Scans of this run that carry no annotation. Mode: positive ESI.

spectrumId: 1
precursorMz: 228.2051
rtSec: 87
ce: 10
mz: [130.9096, 140.1043, 141.1101, 168.9233]
intensity: [61, 100, 52, 89]

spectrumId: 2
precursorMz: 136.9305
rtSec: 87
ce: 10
mz: [62.1802, 66.3489, 69.6287, 70.3182, 80.4503, 86.2638, 104.0595, 104.9136, 121.9708]
intensity: [29, 27, 25, 27, 29, 29, 25, 27, 100]

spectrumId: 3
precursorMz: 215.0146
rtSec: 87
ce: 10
mz: [52.9994, 68.0845, 118.9201, 136.9293]
intensity: [62, 58, 100, 79]

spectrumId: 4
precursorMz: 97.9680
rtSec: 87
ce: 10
mz: [50.5979, 61.5422, 62.2663, 63.9853, 72.2392, 75.9840, 81.6133, 95.3961]
intensity: [70, 65, 61, 61, 65, 61, 100, 61]

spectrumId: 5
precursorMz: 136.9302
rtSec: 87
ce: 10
mz: [70.9221, 71.9407, 77.4888, 88.5569, 117.8430]
intensity: [88, 88, 100, 94, 94]

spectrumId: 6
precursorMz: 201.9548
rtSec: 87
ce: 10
mz: [102.9412, 112.1507, 127.8623, 147.9364, 153.1977]
intensity: [82, 94, 88, 88, 100]

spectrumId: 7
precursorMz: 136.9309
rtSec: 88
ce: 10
mz: [51.4314, 77.0048, 80.7348, 88.2890, 103.7754, 109.1005, 135.0729]
intensity: [52, 45, 55, 45, 48, 100, 45]

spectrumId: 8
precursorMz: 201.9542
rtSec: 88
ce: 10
mz: [61.0309, 75.0561, 102.9423, 102.9778, 120.9522, 153.0154, 158.9614]
intensity: [59, 56, 100, 52, 89, 67, 89]

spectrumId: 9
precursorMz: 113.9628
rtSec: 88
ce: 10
mz: [64.2574, 80.6711, 83.3354, 106.5703]
intensity: [93, 93, 100, 93]

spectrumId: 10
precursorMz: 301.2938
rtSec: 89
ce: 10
mz: [69.9902, 121.0446, 137.0910, 209.9351, 301.2982]
intensity: [67, 58, 100, 96, 67]

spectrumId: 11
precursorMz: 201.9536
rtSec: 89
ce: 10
mz: [68.0962, 76.0880, 82.0538, 107.9750, 116.0513, 133.1280]
intensity: [100, 41, 47, 44, 85, 41]

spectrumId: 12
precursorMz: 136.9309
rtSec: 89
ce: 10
mz: [59.4801, 63.6190, 68.9798, 70.6022, 73.9068, 78.5428, 106.2452, 121.5240, 127.9307]
intensity: [45, 45, 45, 42, 64, 42, 45, 100, 45]

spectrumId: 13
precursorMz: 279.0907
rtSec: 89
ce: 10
mz: [117.9082, 169.0696, 176.0211, 201.0455, 202.0472, 202.2181, 224.8375, 279.0881]
intensity: [11, 11, 12, 100, 39, 13, 14, 97]

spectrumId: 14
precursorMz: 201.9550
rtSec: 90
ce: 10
mz: [108.8470, 125.8631, 134.9713, 161.9767, 165.1497, 168.9426]
intensity: [33, 30, 74, 100, 33, 33]

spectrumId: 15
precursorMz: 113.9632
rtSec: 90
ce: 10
mz: [50.3634, 50.3730, 67.8350, 72.9351, 75.5998, 91.4463, 91.6648, 92.5723]
intensity: [70, 65, 61, 100, 61, 70, 61, 65]

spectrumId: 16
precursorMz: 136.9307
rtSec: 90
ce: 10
mz: [51.6896, 98.9603, 120.7733, 124.6060, 128.5529]
intensity: [82, 82, 100, 94, 94]

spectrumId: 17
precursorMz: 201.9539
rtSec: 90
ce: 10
mz: [71.2239, 79.4460, 82.7227, 103.9426]
intensity: [56, 56, 56, 100]

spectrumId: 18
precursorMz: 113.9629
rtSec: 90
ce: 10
mz: [53.2783, 70.1118, 82.3392, 94.0111, 110.6078, 111.4910, 112.4278]
intensity: [88, 88, 100, 100, 88, 88, 94]

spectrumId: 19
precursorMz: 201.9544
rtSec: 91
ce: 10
mz: [86.9165, 120.9496, 130.8546, 149.8822]
intensity: [85, 100, 74, 74]

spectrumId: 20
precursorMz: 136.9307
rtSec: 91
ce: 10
mz: [66.3624, 72.8005, 78.0545, 86.6804, 95.6773, 96.0397, 98.9584]
intensity: [94, 100, 88, 88, 94, 88, 94]

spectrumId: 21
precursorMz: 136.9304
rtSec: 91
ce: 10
mz: [68.3074, 70.8788, 112.8198]
intensity: [100, 88, 94]

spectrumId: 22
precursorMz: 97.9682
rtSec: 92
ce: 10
mz: [54.9089, 63.7405, 73.6731]
intensity: [93, 100, 93]

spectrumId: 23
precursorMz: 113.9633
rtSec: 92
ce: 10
mz: [68.2397, 80.1641, 98.9843, 101.5317, 106.7915, 110.7388]
intensity: [93, 100, 93, 100, 93, 93]

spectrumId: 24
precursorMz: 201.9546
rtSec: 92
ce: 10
mz: [55.0555, 82.0159, 93.0583, 127.8841, 174.8021]
intensity: [45, 48, 58, 100, 64]

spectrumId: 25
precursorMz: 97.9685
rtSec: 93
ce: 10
mz: [62.2336, 68.8848, 70.5673, 82.9212]
intensity: [93, 93, 100, 100]

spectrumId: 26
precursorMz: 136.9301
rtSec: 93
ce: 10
mz: [59.9735, 62.9737, 85.9410, 114.9721, 133.0259]
intensity: [61, 61, 65, 100, 61]

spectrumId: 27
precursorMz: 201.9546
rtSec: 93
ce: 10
mz: [73.0861, 125.8926, 142.9506, 142.9751, 157.0731]
intensity: [39, 67, 73, 100, 38]

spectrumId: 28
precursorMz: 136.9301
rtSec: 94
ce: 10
mz: [57.9346, 98.9614, 121.8487, 128.9912]
intensity: [61, 74, 100, 45]

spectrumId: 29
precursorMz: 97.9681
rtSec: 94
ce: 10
mz: [50.9491, 56.4828, 63.9486, 83.6442, 85.6599, 96.2607, 96.2811]
intensity: [78, 78, 89, 78, 78, 83, 100]

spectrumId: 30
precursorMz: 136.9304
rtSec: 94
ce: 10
mz: [96.3662, 98.9591, 121.9793, 126.8557, 133.7756, 134.6313]
intensity: [100, 71, 67, 71, 67, 67]

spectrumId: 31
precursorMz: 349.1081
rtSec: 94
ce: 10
mz: [121.1420, 174.9908, 205.8330, 269.3270, 310.8213, 310.8372, 333.8661, 340.2153, 342.1043, 349.1077]
intensity: [22, 46, 22, 25, 63, 38, 28, 43, 35, 100]

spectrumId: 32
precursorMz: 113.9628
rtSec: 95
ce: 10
mz: [72.0570, 85.1305]
intensity: [100, 100]

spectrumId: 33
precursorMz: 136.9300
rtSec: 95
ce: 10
mz: [50.4736, 112.3279, 126.1154]
intensity: [100, 93, 100]

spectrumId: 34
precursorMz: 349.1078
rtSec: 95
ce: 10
mz: [112.9631, 177.0050, 185.9506, 232.0657, 254.9568, 269.9385, 300.3568, 305.0963, 315.3913, 349.1063]
intensity: [28, 28, 30, 28, 45, 49, 100, 30, 28, 46]

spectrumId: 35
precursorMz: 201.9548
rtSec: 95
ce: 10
mz: [96.9370, 96.9607, 143.1267, 196.8514]
intensity: [93, 100, 84, 78]

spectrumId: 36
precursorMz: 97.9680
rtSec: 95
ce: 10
mz: [64.6156, 65.8305, 67.5563, 68.8377, 70.8687, 71.3234, 71.3354, 74.5866, 75.7709, 80.4053]
intensity: [95, 74, 79, 74, 79, 100, 100, 83, 74, 79]

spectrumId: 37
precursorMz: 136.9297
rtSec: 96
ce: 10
mz: [51.5976, 53.0979, 53.5611, 62.1178, 68.8497, 111.6125, 112.1438, 121.0049]
intensity: [97, 100, 93, 100, 100, 100, 93, 93]

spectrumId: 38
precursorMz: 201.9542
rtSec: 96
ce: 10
mz: [54.0363, 75.9041, 105.0629, 111.0207, 134.1348, 144.8996, 161.9691, 167.8846, 186.9164, 198.0746]
intensity: [38, 38, 38, 38, 38, 100, 81, 100, 59, 46]

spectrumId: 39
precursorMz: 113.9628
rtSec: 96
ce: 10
mz: [61.0545, 64.9979, 106.0159]
intensity: [97, 100, 90]

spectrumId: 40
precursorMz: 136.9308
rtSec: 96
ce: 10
mz: [53.9825, 61.8299, 70.2684, 74.3716, 107.1350, 116.2634, 125.2662]
intensity: [100, 82, 82, 99, 88, 94, 94]

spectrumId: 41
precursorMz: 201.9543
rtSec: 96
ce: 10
mz: [67.1617, 70.7051, 82.0152, 82.6707, 87.4286, 104.7682, 106.3072, 126.8384, 132.0447]
intensity: [61, 61, 100, 74, 65, 65, 65, 74, 61]

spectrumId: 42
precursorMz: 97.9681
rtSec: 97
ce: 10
mz: [64.4477, 78.1809, 79.5473]
intensity: [100, 88, 88]

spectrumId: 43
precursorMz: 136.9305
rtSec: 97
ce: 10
mz: [106.4789, 133.2397]
intensity: [82, 100]

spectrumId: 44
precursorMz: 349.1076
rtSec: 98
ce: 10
mz: [66.9463, 167.1132, 170.9674, 192.8794, 250.8972, 281.8054, 293.2749, 349.1038]
intensity: [10, 12, 12, 15, 12, 15, 10, 100]

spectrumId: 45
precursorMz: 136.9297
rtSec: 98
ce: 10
mz: [69.0436, 75.9060, 98.9614, 122.9746, 128.9192]
intensity: [52, 56, 100, 63, 59]

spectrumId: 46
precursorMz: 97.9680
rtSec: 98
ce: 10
mz: [65.0678, 65.7518, 68.9212, 70.0128, 74.5196]
intensity: [95, 95, 100, 95, 89]

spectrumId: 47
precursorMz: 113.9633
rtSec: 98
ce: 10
mz: [63.9608, 82.3994, 86.3303, 97.8010, 101.4090, 113.9651]
intensity: [83, 100, 89, 83, 83, 94]

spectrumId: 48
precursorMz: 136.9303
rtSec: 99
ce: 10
mz: [52.1404, 55.9224, 62.8064, 78.3918, 98.9594, 100.8378, 110.8148, 111.4782, 117.0433]
intensity: [95, 89, 89, 95, 100, 89, 89, 95, 95]

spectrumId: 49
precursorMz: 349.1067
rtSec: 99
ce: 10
mz: [59.0505, 145.8776, 199.0606, 211.7702, 236.2431, 333.0000, 344.7678, 349.1083]
intensity: [13, 33, 14, 14, 13, 31, 14, 100]

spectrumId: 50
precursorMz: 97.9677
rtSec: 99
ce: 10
mz: [61.4293, 63.3227, 66.2748, 72.3423, 74.3402]
intensity: [68, 64, 68, 68, 100]

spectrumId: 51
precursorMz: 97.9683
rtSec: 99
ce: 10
mz: [67.2279, 78.0690, 86.8110]
intensity: [94, 100, 94]

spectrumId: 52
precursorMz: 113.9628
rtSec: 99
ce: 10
mz: [53.0138, 55.1058, 58.5339, 67.3839, 76.6169, 78.7729, 85.8127]
intensity: [100, 89, 84, 79, 79, 96, 79]

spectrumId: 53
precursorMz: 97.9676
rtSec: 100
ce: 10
mz: [51.8715, 60.9106, 69.0064, 89.5085]
intensity: [88, 82, 100, 88]

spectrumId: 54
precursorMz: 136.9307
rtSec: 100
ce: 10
mz: [69.9975, 78.1772, 83.1131, 87.9752]
intensity: [93, 93, 100, 93]

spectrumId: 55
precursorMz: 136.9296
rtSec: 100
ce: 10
mz: [60.6371, 74.3191, 80.0057, 84.1978, 108.4977, 112.3100]
intensity: [81, 81, 81, 100, 76, 92]

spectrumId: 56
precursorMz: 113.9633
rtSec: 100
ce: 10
mz: [67.3947, 67.9394, 68.9375, 76.9357]
intensity: [100, 79, 90, 85]

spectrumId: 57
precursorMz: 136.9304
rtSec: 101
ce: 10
mz: [74.2924, 84.1877, 104.9081, 128.0817, 134.0816]
intensity: [93, 93, 100, 100, 100]

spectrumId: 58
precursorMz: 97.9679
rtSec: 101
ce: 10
mz: [61.7707, 72.7596, 75.6547, 79.8650, 80.7895, 85.6235, 86.1573, 92.4508]
intensity: [41, 67, 51, 41, 41, 38, 38, 100]

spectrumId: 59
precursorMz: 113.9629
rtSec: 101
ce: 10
mz: [63.6295, 75.5610, 82.4023, 82.8361, 92.1582, 100.7128, 113.9661]
intensity: [88, 88, 88, 100, 82, 82, 100]

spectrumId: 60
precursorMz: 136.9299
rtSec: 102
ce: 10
mz: [63.6693, 80.8157, 85.2680, 112.0814, 122.2003]
intensity: [88, 94, 94, 88, 100]

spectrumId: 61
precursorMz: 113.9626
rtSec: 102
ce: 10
mz: [52.3713, 68.2316, 70.6674, 101.9946, 113.9627]
intensity: [100, 58, 58, 83, 96]

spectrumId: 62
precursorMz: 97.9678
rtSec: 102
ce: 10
mz: [65.1805, 85.0863]
intensity: [100, 82]

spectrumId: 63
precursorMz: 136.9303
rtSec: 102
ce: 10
mz: [55.4207, 58.2263, 72.7074, 112.3621, 122.6867, 127.7561, 130.3575]
intensity: [93, 88, 94, 100, 94, 94, 88]

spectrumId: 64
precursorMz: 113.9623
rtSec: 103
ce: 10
mz: [56.4064, 62.8055, 71.1910, 84.5430, 87.1939, 100.6904]
intensity: [88, 88, 88, 88, 100, 94]

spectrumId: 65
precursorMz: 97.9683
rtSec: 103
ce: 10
mz: [54.4198, 57.6076, 59.9186, 67.7018, 83.8508]
intensity: [100, 93, 93, 93, 100]

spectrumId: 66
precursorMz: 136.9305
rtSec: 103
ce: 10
mz: [54.9762, 98.1306, 114.8914, 122.8877, 127.9335]
intensity: [93, 93, 100, 100, 93]

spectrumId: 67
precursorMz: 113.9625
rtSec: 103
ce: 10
mz: [54.1899, 90.2724, 107.9511]
intensity: [84, 74, 100]

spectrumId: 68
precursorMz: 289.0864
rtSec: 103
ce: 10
mz: [120.8910, 142.9451, 183.0477, 229.8609, 229.8678, 272.1484, 282.0403, 284.2264, 289.0851]
intensity: [25, 47, 39, 34, 36, 100, 31, 27, 23]

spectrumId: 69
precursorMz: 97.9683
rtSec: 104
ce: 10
mz: [65.8287, 66.0413, 71.4550, 80.9746]
intensity: [78, 83, 78, 100]

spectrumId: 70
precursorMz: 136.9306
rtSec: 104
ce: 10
mz: [69.5266, 71.4531, 78.4495, 107.0513, 108.5811, 120.3815, 128.1541]
intensity: [56, 68, 60, 60, 60, 60, 100]

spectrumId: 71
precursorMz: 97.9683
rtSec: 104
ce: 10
mz: [55.4438, 59.3263, 61.6642, 83.7432, 85.7976]
intensity: [93, 93, 93, 93, 100]

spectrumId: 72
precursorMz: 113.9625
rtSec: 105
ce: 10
mz: [67.4791, 73.7181, 75.7005, 80.9414, 89.1678, 100.7150, 109.8563]
intensity: [93, 93, 93, 100, 100, 93, 93]

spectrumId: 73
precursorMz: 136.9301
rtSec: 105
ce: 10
mz: [76.3655, 81.0485, 103.0540, 106.1083, 109.2810]
intensity: [94, 88, 100, 88, 82]

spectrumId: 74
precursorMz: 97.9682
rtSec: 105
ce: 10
mz: [55.0540, 69.6867, 74.7226, 75.2604, 75.8357, 75.8470, 81.9724]
intensity: [84, 83, 90, 96, 89, 100, 84]

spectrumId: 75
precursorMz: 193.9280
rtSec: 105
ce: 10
mz: [64.1777, 65.8375, 68.9410, 70.1295, 95.0166, 181.3680, 181.4720]
intensity: [36, 50, 93, 34, 32, 100, 34]

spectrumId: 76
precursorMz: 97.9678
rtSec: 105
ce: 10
mz: [66.1980, 74.9134]
intensity: [100, 100]

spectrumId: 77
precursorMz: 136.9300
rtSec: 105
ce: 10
mz: [55.1594, 87.5489, 89.4701, 91.7232, 110.4561, 119.0393, 130.8125]
intensity: [82, 100, 100, 100, 88, 82, 88]

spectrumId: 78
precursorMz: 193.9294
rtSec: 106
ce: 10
mz: [119.9303, 136.9299, 152.9045, 168.0640, 170.9088, 177.9139]
intensity: [26, 46, 32, 33, 100, 39]

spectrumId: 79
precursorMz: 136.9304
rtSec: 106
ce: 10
mz: [51.6872, 56.9483, 58.9326, 76.5146, 104.7484]
intensity: [58, 71, 100, 73, 58]

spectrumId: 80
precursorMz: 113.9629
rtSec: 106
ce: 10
mz: [64.4424, 75.8869, 78.4595, 82.2728, 84.5029, 89.7861]
intensity: [93, 93, 93, 93, 100, 93]

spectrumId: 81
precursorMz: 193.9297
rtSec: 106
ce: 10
mz: [127.9677, 133.9319, 135.0437, 156.9621]
intensity: [88, 88, 82, 100]

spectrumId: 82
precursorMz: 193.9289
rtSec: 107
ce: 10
mz: [55.0507, 90.9600, 136.9196, 152.9014, 188.8397]
intensity: [48, 40, 49, 100, 40]

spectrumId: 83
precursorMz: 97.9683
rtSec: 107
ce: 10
mz: [66.6236, 78.5145, 92.2716]
intensity: [84, 100, 74]

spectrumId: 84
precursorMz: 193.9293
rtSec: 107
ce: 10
mz: [94.7228, 98.6964, 100.4431, 108.8705, 138.9534, 181.1080, 185.6426]
intensity: [45, 54, 45, 48, 77, 100, 48]

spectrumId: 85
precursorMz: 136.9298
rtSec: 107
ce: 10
mz: [71.9580]
intensity: [100]

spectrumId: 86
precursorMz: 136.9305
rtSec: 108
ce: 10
mz: [54.3341, 65.2707, 91.4685]
intensity: [100, 65, 65]

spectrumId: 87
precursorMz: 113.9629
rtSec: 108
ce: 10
mz: [56.2424, 65.5966, 69.1980, 69.3230, 78.7967, 84.1349]
intensity: [100, 88, 88, 94, 88, 94]

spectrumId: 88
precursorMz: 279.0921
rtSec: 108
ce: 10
mz: [63.9294, 152.0590, 154.0797, 191.0706, 237.8986]
intensity: [32, 100, 75, 34, 32]

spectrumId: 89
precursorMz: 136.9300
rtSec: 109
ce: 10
mz: [53.8044, 70.1244, 79.7598, 80.3292, 80.5154, 104.8952]
intensity: [93, 100, 93, 100, 100, 100]

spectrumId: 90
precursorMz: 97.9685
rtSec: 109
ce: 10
mz: [67.2322, 78.0768]
intensity: [100, 73]

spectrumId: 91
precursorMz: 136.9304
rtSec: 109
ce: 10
mz: [64.5035, 76.3616, 99.9732, 103.0195, 107.6081, 121.0578, 127.7285]
intensity: [100, 98, 100, 100, 98, 93, 93]

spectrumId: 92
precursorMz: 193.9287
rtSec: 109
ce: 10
mz: [88.9680, 133.8969, 136.9302, 138.9482]
intensity: [23, 31, 100, 30]

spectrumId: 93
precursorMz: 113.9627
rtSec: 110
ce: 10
mz: [67.0547, 95.7209]
intensity: [100, 88]

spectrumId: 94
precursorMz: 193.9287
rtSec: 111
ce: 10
mz: [123.9537, 136.9303, 138.9627, 153.9135]
intensity: [29, 100, 45, 34]

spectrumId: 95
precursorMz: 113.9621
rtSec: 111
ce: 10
mz: [59.5208, 63.1674, 73.2263, 74.6926, 82.4483, 101.8423, 103.6963, 104.2279]
intensity: [82, 88, 94, 88, 100, 88, 82, 82]

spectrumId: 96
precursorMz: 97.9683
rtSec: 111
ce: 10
mz: [54.9550, 71.4365]
intensity: [100, 100]

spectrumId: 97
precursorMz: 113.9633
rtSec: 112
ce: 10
mz: [65.1742, 65.1833, 71.3940, 93.3622]
intensity: [100, 100, 93, 93]

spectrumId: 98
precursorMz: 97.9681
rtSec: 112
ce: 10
mz: [51.8255, 53.6362, 68.1071, 84.2863, 88.9992]
intensity: [88, 88, 100, 94, 94]

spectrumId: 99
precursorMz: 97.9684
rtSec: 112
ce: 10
mz: [55.3015, 71.4949, 72.5103, 75.4582]
intensity: [88, 94, 94, 100]

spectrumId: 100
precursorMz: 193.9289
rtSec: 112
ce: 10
mz: [55.2666, 77.3532, 92.7886, 120.2640, 120.5772, 134.8928, 145.3256, 152.9047]
intensity: [74, 84, 74, 79, 84, 100, 79, 100]

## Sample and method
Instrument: Waters SYNAPT G2-S
